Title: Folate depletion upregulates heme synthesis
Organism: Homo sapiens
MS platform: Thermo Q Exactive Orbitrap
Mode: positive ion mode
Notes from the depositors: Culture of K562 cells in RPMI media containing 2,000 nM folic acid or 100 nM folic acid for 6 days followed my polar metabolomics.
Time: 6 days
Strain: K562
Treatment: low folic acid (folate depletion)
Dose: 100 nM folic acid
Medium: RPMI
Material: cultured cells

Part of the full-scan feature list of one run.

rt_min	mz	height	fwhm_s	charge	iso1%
4.63	386.072	4.5e6	26	1	17
4.63	111.008	2.6e6	17	-	-
4.63	212.056	2.0e6	17	1	11
4.67	129.066	7.6e6	15	1	5
4.67	241.155	2.4e6	19	1	13
4.67	158.045	2.4e6	17	1	8
4.67	315.082	1.5e6	22	1	15
4.70	192.087	6.4e6	26	1	8
4.70	155.045	5.3e6	17	1	7
4.70	126.019	4.4e6	17	1	5
4.77	216.051	9.4e6	17	1	8
4.81	166.087	5.2e7	15	1	10
4.81	120.081	5.1e7	15	1	9
4.81	201.087	3.8e7	37	1	9
4.81	176.114	8.8e6	17	-	-
4.81	129.105	6.4e6	15	-	-
4.81	126.101	2.1e6	15	-	-
4.81	172.107	2.1e6	15	-	-
4.81	103.054	1.7e6	15	1	11
4.85	223.069	5.7e6	17	1	10
4.85	165.066	2.1e6	19	1	9
4.88	256.082	1.8e6	17	1	13
4.92	141.030	4.1e6	17	1	6
4.95	150.076	8.1e6	26	1	5
4.95	246.061	4.7e6	20	1	10
4.95	343.114	1.7e6	20	1	17
4.99	242.066	1.1e7	33	1	10
4.99	241.082	1.5e6	43	1	10
5.06	204.087	1.8e6	20	1	9
5.10	183.077	6.6e6	15	1	8
5.14	183.029	1.5e6	22	1	8
5.17	317.098	5.8e6	30	-	-
5.17	227.103	1.6e6	35	1	12
5.24	173.092	4.0e7	9	-	-
5.28	104.071	3.0e6	20	1	4
5.28	155.082	1.6e6	17	-	-
5.32	247.093	6.1e6	17	1	10
5.32	174.096	3.0e6	17	1	7
5.35	86.097	1.5e7	9	-	-
5.35	173.056	2.6e6	17	1	7
5.39	111.056	2.5e7	13	1	7
5.39	129.066	1.5e7	13	1	6
5.39	192.087	3.5e6	26	-	-
5.42	132.102	6.9e7	15	1	6
5.42	86.097	2.5e7	13	1	5
5.42	139.119	3.7e6	17	-	-
5.42	308.098	2.4e6	19	-	-
5.42	219.098	1.7e6	19	1	9
5.57	171.077	2.6e6	74	-	-
5.57	158.045	2.2e6	17	1	7
5.60	148.061	2.4e6	39	-	-
5.64	184.024	9.0e6	33	1	8
5.68	162.076	5.3e6	11	-	-
5.71	186.076	2.1e6	20	1	8
5.75	277.103	1.9e6	33	1	11
5.79	259.093	4.3e6	30	-	-
5.79	224.017	1.6e6	39	-	-
5.82	133.105	3.6e6	11	1	3
5.86	127.073	3.6e6	15	1	3
5.86	304.151	2.6e6	15	1	16
5.89	132.102	5.8e7	17	-	-
5.89	86.097	2.7e7	13	1	5
5.89	139.119	3.5e6	15	-	-
5.89	194.103	3.4e6	15	1	7
5.89	195.038	3.2e6	15	1	5
5.89	158.165	2.3e6	22	1	10
5.93	118.086	3.5e7	15	1	6
6.00	150.059	2.4e6	7	-	-
6.08	231.098	6.8e6	54	1	10
6.15	173.056	7.8e6	33	1	7
6.15	218.114	1.8e6	15	1	10
6.18	188.071	8.1e6	20	1	12
6.18	205.097	5.1e6	22	1	12
6.18	102.055	2.1e6	13	-	-
6.22	150.059	2.0e7	17	1	6
6.22	133.032	6.1e6	17	1	4
6.22	253.080	2.1e6	24	1	9
6.22	104.053	1.7e6	17	-	-
6.26	203.103	1.5e7	17	1	9
6.33	185.056	2.1e6	26	1	8
6.33	124.087	1.6e6	31	1	7
6.48	159.077	3.8e6	15	1	7
6.51	141.066	5.0e6	15	1	5
6.55	271.093	3.5e7	11	1	11
6.55	374.108	3.1e7	11	1	16
6.55	130.050	5.0e6	9	-	-
6.55	109.040	2.5e6	6	-	-
6.55	242.114	2.0e6	9	-	-
6.55	156.029	1.6e6	11	-	-
6.58	329.050	1.1e8	9	1	14
6.58	346.077	2.3e7	9	1	13
6.58	351.032	1.9e7	9	1	14
6.58	448.109	6.1e6	9	1	19
6.58	171.040	4.7e6	9	-	-
6.58	333.093	4.0e6	9	1	12
6.58	367.006	3.6e6	9	1	15
6.58	120.066	3.1e6	28	1	4
6.58	127.050	3.0e6	9	-	-
6.58	336.093	2.6e6	9	1	11
6.58	432.114	2.4e6	9	-	-
6.62	102.055	3.1e6	32	1	4
6.62	198.040	1.9e6	17	1	9
6.65	189.040	2.2e7	13	1	8
6.65	129.018	1.1e7	13	1	5
6.65	205.119	2.2e6	15	-	-
6.65	204.051	1.9e6	15	1	7
6.69	211.022	3.3e6	13	1	8
6.76	344.061	1.5e6	17	1	13
6.83	292.049	3.6e6	15	1	10
6.87	157.061	3.8e6	15	1	7
6.87	334.113	2.2e6	13	1	15
6.91	289.056	5.2e6	13	1	11
6.91	208.082	1.9e6	20	1	7
6.94	406.135	1.6e6	11	1	17
6.98	118.086	2.6e7	15	1	6
6.98	72.081	5.9e6	15	1	5
6.98	124.100	2.5e6	15	-	-
6.98	195.038	1.7e6	17	1	6
7.09	129.066	3.3e6	17	1	5
7.09	214.083	1.6e6	20	1	9
7.13	256.045	1.6e6	13	1	10
7.20	70.065	9.5e6	9	-	-
7.20	177.051	4.1e6	15	1	6
7.20	145.025	3.4e6	15	1	6
7.20	116.066	1.5e6	9	-	-
7.23	261.108	7.8e6	19	1	12
7.23	116.075	2.3e6	11	-	-
7.27	116.071	4.1e8	15	1	0
7.27	117.074	2.4e7	15	1	2
7.27	122.085	7.3e6	13	-	-
7.27	188.176	1.6e6	132	-	-
7.31	241.155	3.3e6	15	1	12
7.31	173.056	2.9e6	15	-	-
7.31	116.075	2.9e6	15	1	15
7.31	146.165	2.9e6	43	1	8
7.34	269.075	1.9e6	11	1	10
7.38	136.076	2.4e6	6	-	-
7.45	247.093	1.4e7	17	1	10
7.49	206.103	2.8e6	13	1	9
7.52	182.081	3.2e7	15	1	11
7.52	165.055	1.1e7	13	1	9
7.52	136.076	9.2e6	13	1	10
7.52	123.044	4.4e6	15	1	7
7.52	192.109	3.6e6	13	-	-
7.52	119.049	2.7e6	15	1	7
7.52	147.044	2.6e6	15	1	9
7.52	478.113	1.5e6	15	1	18
7.56	175.072	7.6e6	15	1	6
7.67	189.087	4.3e6	15	1	7
7.67	122.081	2.4e6	15	1	4
7.70	257.027	3.8e6	13	1	8
7.74	89.035	5.1e6	7	-	-
7.74	318.082	4.3e6	13	1	13
7.78	162.113	5.3e6	15	1	7
7.81	146.118	2.1e6	13	1	7
7.81	266.069	2.0e6	15	1	9
7.85	89.035	8.3e7	9	1	2
7.88	177.062	5.8e6	11	1	4
7.92	200.103	2.7e6	24	1	10
7.96	89.035	6.6e7	9	-	-
7.99	261.108	2.9e7	15	1	11
7.99	175.072	3.6e6	13	1	6
8.03	155.045	1.6e6	22	1	6
8.10	225.048	3.5e6	9	1	7
8.14	166.053	2.2e7	15	1	5
8.14	172.067	1.3e7	13	-	-
8.14	149.027	3.5e6	15	1	5
8.14	154.044	1.8e6	13	-	-
8.17	203.066	1.9e7	13	1	8
8.17	185.056	8.8e6	13	1	8
8.17	167.045	3.2e6	13	-	-
8.17	137.035	2.5e6	13	1	6
8.17	214.071	2.3e6	15	1	9
8.17	374.070	2.1e6	15	1	12
8.21	178.071	1.6e7	11	1	6
8.24	247.057	4.6e6	11	1	6
8.24	175.119	1.7e6	19	1	7
8.28	254.069	6.3e6	15	1	9
8.28	159.027	6.0e6	13	1	5
8.28	303.049	2.9e6	19	1	9
8.28	314.054	2.7e6	11	-	-
8.28	295.051	2.1e6	13	1	17
8.28	171.113	1.9e6	247	1	10
8.28	300.071	1.9e6	15	1	16
8.28	104.071	1.6e6	63	-	-
8.35	258.110	6.9e6	13	1	8
8.39	331.077	2.1e7	13	1	13
8.39	243.011	1.5e6	9	-	-
8.46	147.040	1.2e7	9	1	4
8.46	298.094	8.7e6	11	1	8
8.46	212.056	8.7e6	13	1	9
8.46	238.056	4.4e6	11	1	8
8.46	297.098	2.0e6	11	-	-
8.46	239.139	1.6e6	45	-	-
8.46	172.024	1.5e6	17	-	-
8.49	219.098	6.7e6	17	1	8
8.49	334.077	5.6e6	13	1	14
8.49	258.045	4.4e6	11	-	-
8.49	338.050	2.7e6	11	-	-
8.49	204.051	2.4e6	13	-	-
8.49	245.066	2.3e6	13	1	11
8.49	340.047	2.0e6	13	-	-
8.49	369.114	2.0e6	13	1	14
8.49	715.064	1.9e6	13	-	-
8.49	446.054	1.6e6	11	-	-
8.53	274.092	3.8e6	13	1	11
8.53	713.067	2.4e6	13	-	-
8.53	711.070	1.9e6	13	1	9
8.57	198.097	2.2e7	9	1	7
8.57	180.087	7.6e6	9	1	6
8.57	275.087	5.6e6	13	1	11
8.57	145.050	3.0e6	9	-	-
8.57	159.040	2.8e6	15	1	6
8.57	85.029	2.2e6	9	-	-
8.57	127.039	1.5e6	9	-	-
8.60	342.120	3.2e6	11	1	11
8.60	114.055	2.8e6	15	-	-
8.60	216.050	1.7e6	13	-	-
8.64	212.095	2.4e7	24	1	7
8.64	203.053	2.1e7	9	1	6
8.64	380.112	4.7e6	13	1	14
8.64	432.155	2.3e6	17	1	19
8.64	263.074	1.7e6	9	-	-
8.67	156.077	4.1e7	6	-	-
8.67	441.163	2.1e7	15	1	21
8.71	120.066	2.4e7	15	1	4
8.71	110.071	6.3e6	13	1	9
8.71	102.055	4.4e6	15	1	4
8.71	74.060	2.5e6	15	-	-
8.74	157.080	4.1e6	15	1	7
8.78	280.092	1.0e7	15	1	9
8.78	258.099	3.5e6	13	-	-
8.78	251.124	1.9e6	13	-	-
8.82	258.110	6.5e8	13	1	9
8.82	104.107	6.7e6	13	1	8
8.82	86.060	5.1e6	9	-	-
8.82	336.087	3.2e6	13	1	11
8.82	362.084	2.7e6	15	1	11
8.82	284.106	2.0e6	15	-	-
8.82	259.108	1.9e6	15	-	-
8.82	184.074	1.8e6	13	-	-
8.82	125.000	1.7e6	11	-	-
8.82	446.160	1.7e6	13	1	18
8.85	132.066	1.1e8	15	1	5
8.85	132.077	7.0e7	13	1	4
8.89	90.055	1.6e6	17	-	-
8.92	187.035	4.7e6	15	-	-
8.96	129.066	1.8e8	13	1	0
8.96	130.069	9.6e6	13	1	2
8.96	83.060	4.6e6	13	1	5
8.96	230.096	3.9e6	13	-	-
8.96	118.086	3.4e6	37	-	-
9.00	156.077	2.6e7	13	-	-
9.03	203.053	1.2e7	9	-	-
9.03	320.091	6.1e6	13	1	14
9.03	348.070	3.3e6	13	1	12
9.03	342.073	2.7e6	11	1	13
9.03	391.102	1.9e6	9	-	-
9.03	170.058	1.7e6	11	-	-
9.07	146.165	5.9e6	19	1	8
9.10	146.093	1.7e7	6	1	6
9.14	332.562	1.9e7	13	2	21
9.14	664.117	1.7e7	15	1	26
9.14	123.055	6.4e6	15	1	9
9.14	542.069	2.9e6	13	1	18
9.18	130.045	2.9e6	11	-	-
9.18	147.070	2.3e6	11	-	-
9.21	147.077	4.6e8	15	1	6
9.21	130.050	4.3e8	15	1	6
9.21	101.071	8.8e6	9	1	5
9.21	169.059	6.3e6	13	1	5
9.21	104.107	1.7e6	9	-	-
9.21	171.077	1.6e6	17	-	-
9.21	249.108	1.6e6	19	1	12
9.25	130.055	3.4e6	15	-	-
9.25	148.074	3.2e6	17	-	-
9.25	147.083	2.8e6	13	-	-
9.25	130.045	2.7e6	13	-	-
9.25	130.054	2.1e6	15	-	-
9.25	131.047	1.8e6	15	-	-
9.28	84.045	2.4e7	17	-	-
9.28	126.022	2.9e6	13	-	-
9.36	87.055	2.0e6	11	-	-
9.39	133.061	1.8e7	13	1	5
9.43	90.055	5.5e6	11	1	3
9.43	87.044	1.9e6	6	-	-
9.50	87.044	5.0e6	6	1	4
9.53	308.091	3.1e8	13	1	11
9.53	104.071	1.7e7	13	1	4
9.53	179.049	5.6e6	13	1	6
9.53	84.044	3.2e6	6	-	-
9.53	615.175	2.6e6	13	1	29
9.53	233.059	2.1e6	13	1	10
9.57	330.073	1.2e7	19	1	12
9.57	478.113	4.1e6	13	1	17
9.57	86.060	4.0e6	15	1	5
9.57	308.077	1.6e6	11	-	-
9.60	120.066	1.6e6	13	-	-
9.64	399.145	2.0e7	15	1	17
9.64	118.086	2.9e6	19	-	-
9.64	346.047	1.7e6	21	-	-
9.68	106.050	6.1e6	9	-	-
9.68	76.039	1.7e6	13	-	-
9.71	148.061	2.6e8	13	1	6
9.71	84.045	1.8e7	13	1	4
9.71	102.055	1.5e7	11	1	5
9.71	185.071	2.5e6	17	-	-
9.71	216.063	2.3e6	13	-	-
9.71	513.140	2.2e6	13	1	10
9.75	184.074	7.3e8	19	1	5
9.75	367.140	2.0e7	11	1	11
9.75	176.056	6.0e6	15	1	7
9.75	125.000	2.9e6	17	-	-
9.75	158.045	2.7e6	15	1	9
9.78	262.051	1.5e7	28	-	-
9.78	184.067	6.0e6	13	-	-
9.78	206.055	5.9e6	17	1	5
9.78	184.063	2.1e6	19	-	-
9.89	134.045	2.5e7	11	1	5
9.89	88.039	5.4e6	9	1	4
9.89	116.034	3.8e6	13	-	-
9.89	74.024	1.5e6	11	-	-
10.00	428.037	3.4e6	13	1	10
10.03	184.067	1.6e6	9	-	-
10.07	339.070	2.3e7	13	1	9
10.07	489.115	3.2e6	13	1	18
10.11	212.043	3.0e6	11	-	-
10.14	608.090	5.4e6	15	1	17
10.14	245.113	1.7e6	13	1	12
10.18	104.107	4.6e7	17	-	-
10.18	204.087	3.2e6	15	1	10
10.21	166.071	7.5e7	20	1	6
10.21	120.066	3.4e6	22	-	-
10.32	105.110	2.7e6	17	-	-
10.32	231.098	2.1e6	13	1	11
10.43	146.165	6.4e6	17	1	8
10.43	241.031	3.1e6	15	1	6
10.47	230.066	1.9e6	26	1	10
10.50	265.112	7.8e6	35	1	13
10.50	142.027	2.3e6	15	-	-
10.50	122.071	2.2e6	39	1	7
10.79	246.061	5.7e6	17	1	10
10.79	223.075	2.8e6	11	1	9
10.83	203.053	4.3e7	11	1	6
10.83	383.116	4.8e6	11	1	12
10.83	244.079	3.7e6	11	1	7
10.87	130.050	2.7e7	9	1	5
10.87	147.077	2.7e7	9	1	6
10.87	148.061	2.0e7	9	1	5
10.87	308.091	1.9e7	18	1	10
10.87	258.110	6.3e6	9	-	-
10.87	309.129	3.6e6	9	-	-
10.87	132.066	3.3e6	9	-	-
10.87	118.086	3.0e6	528	-	-
10.87	116.071	2.5e6	9	-	-
10.87	84.045	2.5e6	9	-	-
10.87	129.066	1.9e6	9	-	-
10.87	342.140	1.7e6	9	-	-
10.98	508.004	1.9e7	15	1	12
10.98	287.064	1.3e7	13	1	8
10.98	529.973	7.3e6	15	1	24
11.05	405.010	3.6e6	15	1	10
11.12	351.067	2.2e6	17	1	13
11.12	231.011	2.0e6	17	1	8
11.16	710.078	3.7e6	35	-	-
11.16	291.130	3.0e6	13	1	11
11.16	621.445	2.9e6	35	-	-
11.16	710.222	2.6e6	33	-	-
11.16	621.194	2.0e6	35	-	-
11.16	710.365	1.7e6	33	-	-
11.19	709.935	4.2e6	35	-	-
11.19	709.792	3.3e6	33	1	6
11.19	621.319	3.1e6	35	-	-
11.19	621.570	2.3e6	35	-	-
11.26	305.098	1.1e7	13	1	12
11.26	148.061	6.0e6	17	1	6
11.26	327.080	5.2e6	15	1	11
11.30	427.095	2.6e6	15	1	14
11.30	350.156	2.6e6	13	1	13
11.34	375.115	5.5e7	15	1	14
11.34	243.072	1.5e6	15	1	8
11.37	277.103	1.7e6	15	1	12
11.48	242.642	5.1e6	17	2	24
11.59	340.081	2.0e6	13	1	13
11.70	169.097	2.7e6	28	1	9
11.70	146.165	1.6e6	26	1	7
11.77	635.142	2.0e6	13	1	25
11.81	307.083	2.1e7	13	2	24
11.81	613.159	2.0e7	13	1	25
11.99	506.945	3.7e6	15	1	22
11.99	499.003	1.8e6	15	1	10
12.03	484.976	6.6e6	15	1	10
12.03	502.003	2.4e6	15	1	11
12.07	276.196	3.0e6	533	-	-
12.07	310.009	1.8e6	13	1	5
12.07	292.982	1.5e6	15	1	6
12.10	322.993	4.8e6	17	1	6
12.10	341.003	1.6e6	17	1	7
12.21	215.016	1.6e6	15	1	7
12.36	483.992	1.7e6	15	1	10
